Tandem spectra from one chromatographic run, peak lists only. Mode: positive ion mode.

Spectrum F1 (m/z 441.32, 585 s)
> 50 %: 423.171,424.201
5–20 %: 290.245,295.102,379.227,380.273,381.084,393.019,395.070,396.169,397.195,398.222,405.139,406.115,410.360,411.133,413.244,414.257

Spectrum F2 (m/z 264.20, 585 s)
> 50 %: 246.115
20–50 %: 187.105,218.132,247.060
5–20 %: 138.941,152.957,159.103,177.201,191.192,194.096,201.090,204.263,208.024,219.208,220.037,222.115,229.112,236.140

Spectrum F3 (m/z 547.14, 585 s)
> 50 %: 528.124,529.113
5–20 %: 500.105,510.045,511.071,530.119
≤ 5 %: 382.184,383.305,482.033,483.051,493.167,501.096,502.243,503.217,516.206,517.156,537.473

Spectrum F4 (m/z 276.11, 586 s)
> 50 %: 258.142
20–50 %: 230.186
5–20 %: 160.068,188.058,207.124,216.184,232.159,248.104,257.140,259.053
≤ 5 %: 189.105,202.143,206.088,220.007,231.178,240.130,244.085,246.139

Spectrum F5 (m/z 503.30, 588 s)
> 50 %: 484.987
20–50 %: 459.161,485.499,486.175
5–20 %: 177.008,415.275,441.118,443.140,457.135,458.245,460.136,467.039,468.127,473.205,494.325
≤ 5 %: 423.014,439.224,471.239

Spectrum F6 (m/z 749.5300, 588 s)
> 50 %: 731.185
20–50 %: 732.234
5–20 %: 643.428,667.142,705.334,706.176,713.195,718.767,722.181,739.902
≤ 5 %: 458.282,618.445,687.277,703.318,716.985,719.342,720.020,740.847

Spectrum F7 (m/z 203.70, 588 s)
> 50 %: 186.019
20–50 %: 126.029,160.985,167.859,174.918,185.083
5–20 %: 134.033,143.015,144.028,148.154,156.916,159.030,160.101,162.118,172.997,176.111,188.165,188.932

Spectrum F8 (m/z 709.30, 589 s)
> 50 %: 691.280
5–20 %: 556.622,634.384,647.319,665.420,673.080,679.095,690.579,692.124,699.598
≤ 5 %: 609.736,610.983,645.165,662.971,664.916,669.027,681.025,700.304

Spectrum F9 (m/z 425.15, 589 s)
> 50 %: 406.256,407.133
5–20 %: 364.203,379.067,380.215,381.116,382.044,388.209,389.043,395.141,397.264,408.191
≤ 5 %: 297.259,361.223,363.192,365.214,393.128,394.093

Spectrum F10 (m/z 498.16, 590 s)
> 50 %: 480.193
5–20 %: 438.265,452.172,454.295,462.218,463.153,466.099,468.214,479.339,481.075,488.740
≤ 5 %: 352.210,434.166,436.456,445.110,450.159,453.309,461.384

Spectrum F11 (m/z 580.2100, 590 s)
> 50 %: 562.199
20–50 %: 561.154
5–20 %: 491.000,518.290,534.131,535.220,536.237,537.216,544.216,545.005,549.201,550.131,563.111
≤ 5 %: 520.046,525.416,543.400,551.229,571.129

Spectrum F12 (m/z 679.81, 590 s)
> 50 %: 661.115,662.047
20–50 %: 635.067,643.048
5–20 %: 591.227,617.132,618.169,620.324,633.052,634.067,635.571,636.432,647.306,648.424,649.245
≤ 5 %: 631.691,644.247,670.472

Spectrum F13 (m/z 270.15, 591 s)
> 50 %: 170.025,224.148,252.184
20–50 %: 210.119,234.140
5–20 %: 184.056,196.121,198.072,201.999,208.094,226.097,242.118
≤ 5 %: 106.022,131.010,133.980,158.009,172.025,211.069

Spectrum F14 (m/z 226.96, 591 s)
> 50 %: 208.065,209.089
20–50 %: 180.105,181.003,199.039
5–20 %: 155.082,165.968,166.975,167.994,178.005,178.960,183.018,191.020,195.084,196.044,197.023,210.100,212.038

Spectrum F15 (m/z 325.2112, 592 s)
> 50 %: 269.125,307.052
5–20 %: 265.176,268.194,279.035,279.956,281.079,289.076,293.005,295.064,297.006,308.062,316.117
≤ 5 %: 236.234,243.061,264.028,276.940,282.171

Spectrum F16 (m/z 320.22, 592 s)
> 50 %: 302.145
20–50 %: 274.138
5–20 %: 260.147,275.109,276.125,284.135,285.010,290.204,292.015,303.078,311.016
≤ 5 %: 176.090,234.205,246.001,247.164,256.208,258.152,288.066

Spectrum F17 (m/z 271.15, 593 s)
> 50 %: 253.099
20–50 %: 170.015,171.116,225.089
5–20 %: 210.107,211.091,224.105,227.123,234.131,235.037,243.077,252.162
≤ 5 %: 184.092,185.098,202.057,203.129,209.060,242.092

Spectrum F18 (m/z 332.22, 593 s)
> 50 %: 314.200
20–50 %: 315.034
5–20 %: 220.154,272.231,286.224,288.183,296.226,302.163,304.189,323.055
≤ 5 %: 192.085,270.199,273.112,273.993,287.156,290.107,297.026,300.240

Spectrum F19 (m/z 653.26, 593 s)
> 50 %: 635.193
20–50 %: 609.316,617.092,634.271
5–20 %: 555.066,570.925,591.147,593.248,599.225,607.332,608.183,618.026,622.435,623.326,635.958,643.757
≤ 5 %: 495.270,590.301

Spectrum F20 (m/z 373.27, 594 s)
> 50 %: 188.104
20–50 %: 355.130
5–20 %: 137.993,156.046,354.200,356.143
≤ 5 %: 109.911,314.291,326.115,327.082,328.229,329.171,330.237,337.087,342.235

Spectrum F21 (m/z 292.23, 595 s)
> 50 %: 178.062,274.074
20–50 %: 204.143
5–20 %: 164.114,180.114,190.098,192.087,198.086,230.163,232.162,246.090,247.038,248.142,250.098,256.027,264.095,275.044
≤ 5 %: 257.055

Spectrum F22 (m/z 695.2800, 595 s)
> 50 %: 677.123
5–20 %: 613.143,629.280,633.170,650.306,651.191,659.053,663.026,665.140,676.326,678.177,685.746
≤ 5 %: 541.075,589.349,592.920,632.438,659.915,668.289

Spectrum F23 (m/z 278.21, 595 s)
> 50 %: 178.105,260.082
5–20 %: 232.137,234.182,250.188,261.014
≤ 5 %: 152.026,164.083,190.072,192.124,204.183,220.177,222.060,236.152,242.093,248.242,249.264,268.935

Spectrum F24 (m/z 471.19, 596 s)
> 50 %: 452.192,453.122
20–50 %: 454.156
5–20 %: 409.224,410.281,424.268,425.076,426.259,427.270,428.219,434.227,435.146,440.105,441.094,461.900
≤ 5 %: 263.141,408.203,436.162

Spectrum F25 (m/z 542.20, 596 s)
> 50 %: 524.098
20–50 %: 506.195,525.026
5–20 %: 496.073,497.261,498.172,499.096,507.033,510.064,511.157,512.223,523.124
≤ 5 %: 424.264,480.251,481.242,488.211,495.138,532.847

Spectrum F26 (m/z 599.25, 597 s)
> 50 %: 581.119
20–50 %: 580.356,582.228
5–20 %: 519.144,553.113,555.229,562.349,563.171,564.057,567.254,569.203,570.202,589.720
≤ 5 %: 539.216,554.229,556.238,568.029,590.671

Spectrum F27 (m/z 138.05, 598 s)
> 50 %: 95.920,120.034
5–20 %: 94.942,96.976,109.854,111.020,121.086
≤ 5 %: 93.017,100.131

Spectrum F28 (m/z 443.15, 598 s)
> 50 %: 424.249,425.175
20–50 %: 398.210,399.102,407.132,426.178
5–20 %: 380.079,381.178,382.229,383.262,389.141,395.027,397.070,406.353,408.161,410.909,412.323,413.268

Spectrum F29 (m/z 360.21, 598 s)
> 50 %: 342.200
20–50 %: 343.162
5–20 %: 217.061,298.122,300.123,301.174,314.131,315.169,316.269,324.196,324.994,330.123,332.251,341.303,351.140
≤ 5 %: 312.220,318.245,331.235

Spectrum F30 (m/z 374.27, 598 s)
> 50 %: 188.131,356.205
20–50 %: 357.127
5–20 %: 138.093,156.035,189.033,314.257,328.146,330.232,338.109,339.010,344.318,355.294
≤ 5 %: 311.214,312.190,329.119,342.218,346.257

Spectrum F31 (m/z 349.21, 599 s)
> 50 %: 215.121
20–50 %: 331.075,340.296
5–20 %: 216.047,330.241,332.095
≤ 5 %: 159.035,200.088,229.154,276.731,285.192,289.192,303.151,304.105,305.101,317.061,319.076,321.068

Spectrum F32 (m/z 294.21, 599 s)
> 50 %: 276.128,277.111
5–20 %: 234.191,248.084,250.132,259.108,266.116
≤ 5 %: 232.112,246.090,252.110,262.051,264.118,275.282

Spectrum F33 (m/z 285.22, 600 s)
> 50 %: 224.149,267.152
5–20 %: 196.121,239.101,268.202
≤ 5 %: 237.241,241.079,242.068,249.101,253.174,256.199,257.019,275.837

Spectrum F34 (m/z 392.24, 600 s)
> 50 %: 334.204,374.214
20–50 %: 348.148
5–20 %: 346.195,356.224,362.211,375.096,383.375
≤ 5 %: 259.103,314.214,316.310,320.123,328.184,330.249,332.115,347.091,349.037,360.083

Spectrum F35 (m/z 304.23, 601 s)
> 50 %: 204.066,286.105
20–50 %: 210.188,258.165,287.077
5–20 %: 204.977,244.206,260.190,261.148,262.179,268.278,272.071,276.068,277.007
≤ 5 %: 259.284,269.058,289.133,295.025

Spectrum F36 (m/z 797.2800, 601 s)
> 50 %: 779.143
5–20 %: 647.834,713.147,753.396,760.753,761.422,762.238,765.176,767.158,778.316,779.829,780.462,788.058
≤ 5 %: 464.173,616.317,709.280,766.652,774.638

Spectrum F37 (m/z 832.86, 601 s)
> 50 %: 814.165
20–50 %: 788.252,815.027
5–20 %: 364.371,365.285,609.548,699.364,757.376,770.475,773.254,779.053,789.117,796.163,796.979,802.201,803.524,815.550
≤ 5 %: 561.137

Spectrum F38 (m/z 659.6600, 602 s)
> 50 %: 641.105
20–50 %: 642.219
5–20 %: 579.430,597.203,598.237,614.282,615.216,616.096,622.936,624.096,629.259,630.199,640.456,643.290
≤ 5 %: 599.183,605.140,631.063,650.800

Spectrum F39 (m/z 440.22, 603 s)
> 50 %: 378.109,410.198,422.177
20–50 %: 220.104,334.171,379.238,421.264
5–20 %: 176.073,178.086,263.173,348.177,394.095,395.182,396.161,404.289,405.021,411.201,423.194

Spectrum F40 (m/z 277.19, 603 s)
> 50 %: 259.087
20–50 %: 217.085
5–20 %: 231.050,249.208,260.083
≤ 5 %: 189.179,233.079,235.236,247.137,262.010

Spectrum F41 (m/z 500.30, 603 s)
> 50 %: 482.175
20–50 %: 464.231,483.147
5–20 %: 420.321,438.155,454.262,455.262,456.289,465.078,470.241
≤ 5 %: 378.273,412.170,439.436,440.340,446.322,457.227,481.525,491.756

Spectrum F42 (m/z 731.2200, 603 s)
> 50 %: 712.422,713.192
5–20 %: 622.964,668.335,669.075,677.187,683.151,686.087,687.175,694.269,695.090,698.888,700.175,701.182,714.058,716.917,721.622,722.612

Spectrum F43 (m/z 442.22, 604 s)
> 50 %: 380.246,412.183,424.212
20–50 %: 220.139,334.132,379.196,411.162,423.138
5–20 %: 176.037,178.100,221.132,262.074,263.176,335.172,381.174,398.200,413.234,425.156

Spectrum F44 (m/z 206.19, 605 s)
> 50 %: 164.129,191.044
20–50 %: 188.033
5–20 %: 135.010,150.051,162.071,163.025,176.133
≤ 5 %: 120.864,122.065,133.018,147.078,148.115,148.941,177.102,178.113,189.171

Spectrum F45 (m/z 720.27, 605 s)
> 50 %: 702.195
20–50 %: 683.998,701.436
5–20 %: 622.406,631.535,640.384,657.323,658.110,666.873,674.253,675.283,676.195,684.958,690.193,692.675,703.329,708.274,711.369

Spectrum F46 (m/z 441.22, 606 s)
> 50 %: 220.199,378.189,379.132,380.187,410.169,423.183
20–50 %: 334.262,411.285,412.183,422.334,424.124
5–20 %: 176.102,178.085,221.192,262.124,263.121,335.223,397.241

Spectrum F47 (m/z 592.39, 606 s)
> 50 %: 547.217,574.249
20–50 %: 575.202
5–20 %: 353.209,510.326,530.241,531.280,546.188,548.184,556.113,557.145,561.984,573.624,582.738
≤ 5 %: 309.114,488.063,538.145,549.194

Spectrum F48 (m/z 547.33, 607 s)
> 50 %: 529.178
20–50 %: 503.271,511.186,530.164
5–20 %: 177.059,221.084,265.114,309.132,459.206,467.250,485.198,501.138,502.312,512.056,517.303,528.304,538.077
≤ 5 %: 516.306

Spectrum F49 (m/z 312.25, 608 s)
> 50 %: 294.197
20–50 %: 186.051
5–20 %: 276.214
≤ 5 %: 266.135,268.069,281.967,295.059

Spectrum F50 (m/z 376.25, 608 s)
> 50 %: 358.253
20–50 %: 312.178,330.161,340.163,357.301,359.183
5–20 %: 194.146,212.135,234.069,298.239,314.098,316.223,331.180,332.232,341.079,345.145,346.142,348.193

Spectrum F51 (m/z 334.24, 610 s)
> 50 %: 316.119
20–50 %: 288.195,317.202
5–20 %: 178.062,260.186,264.198,272.231,274.034,289.087,290.067,298.264,299.070,304.179,306.196,325.020
≤ 5 %: 234.170,286.115,302.216

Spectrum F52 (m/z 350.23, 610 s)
> 50 %: 332.180
20–50 %: 333.018
5–20 %: 288.077,290.202,304.198,304.996,306.167,314.111,315.319,320.308,331.370
≤ 5 %: 166.104,246.216,268.172,276.226,286.267,318.087,322.162

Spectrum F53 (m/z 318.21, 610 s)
> 50 %: 300.082,318.207
20–50 %: 214.083,232.137,272.067
5–20 %: 186.043,229.139,246.159,256.214,258.099,274.117,276.018,282.140,283.000,288.112,290.066,301.215,309.367

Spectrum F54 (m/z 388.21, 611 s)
> 50 %: 344.107
20–50 %: 190.005,258.128,271.095,370.142
5–20 %: 143.031,159.093,180.990,183.114,207.008,225.144,242.216,326.224,342.207,346.154,352.289,360.158,371.124

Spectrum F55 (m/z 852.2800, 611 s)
> 50 %: 834.189
20–50 %: 816.185,833.424
5–20 %: 491.152,630.190,635.186,677.392,781.275,787.517,790.327,807.515,808.221,821.199,821.891,831.650,835.358,842.556,843.284

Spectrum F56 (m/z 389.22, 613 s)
> 50 %: 345.173,371.154
20–50 %: 191.095,259.176,271.136,272.131,344.209,361.199
5–20 %: 159.027,182.157,190.099,258.174,327.172,343.221,347.290,353.194,370.250,372.217

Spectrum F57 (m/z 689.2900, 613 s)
> 50 %: 671.161
20–50 %: 645.263,670.272
5–20 %: 625.246,644.388,652.367,658.989,679.719
≤ 5 %: 599.031,608.859,626.968,653.093,653.620,654.268,657.143,658.162,659.528,660.309

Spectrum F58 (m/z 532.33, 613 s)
> 50 %: 514.196
20–50 %: 370.267,488.308,515.229
5–20 %: 371.316,489.282,496.115,497.055,502.211,504.265
≤ 5 %: 430.289,434.344,470.160,472.368,486.104,487.018,513.391,523.178

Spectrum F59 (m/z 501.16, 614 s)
> 50 %: 483.152
20–50 %: 465.203,482.284
5–20 %: 439.333,441.188,455.137,456.296,457.280,464.282,469.183,471.310,484.169,492.159
≤ 5 %: 419.190,438.289,466.082,470.301,473.339

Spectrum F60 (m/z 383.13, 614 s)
> 50 %: 365.123
20–50 %: 383.128
5–20 %: 214.046,256.314,321.211,322.134,323.067,323.992,335.119,337.044,339.150,347.263,353.035,355.202,364.289,366.140
≤ 5 %: 301.348,350.997

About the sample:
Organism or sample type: Ircinia campana
Mass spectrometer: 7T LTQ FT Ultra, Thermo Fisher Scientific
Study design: Dissolved organic matter in reef seawater was profiled to test how sponge metabolism changes its composition. Seawater entering (inhalant) and exiting (exhalent) two Caribbean sponge species was compared with off reef seawater.
Material: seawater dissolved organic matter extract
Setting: near-shore hard bottom reef
Treatment: inhalant reef water
Method: reverse phase LC, positive ESI, FT-ICR
Project: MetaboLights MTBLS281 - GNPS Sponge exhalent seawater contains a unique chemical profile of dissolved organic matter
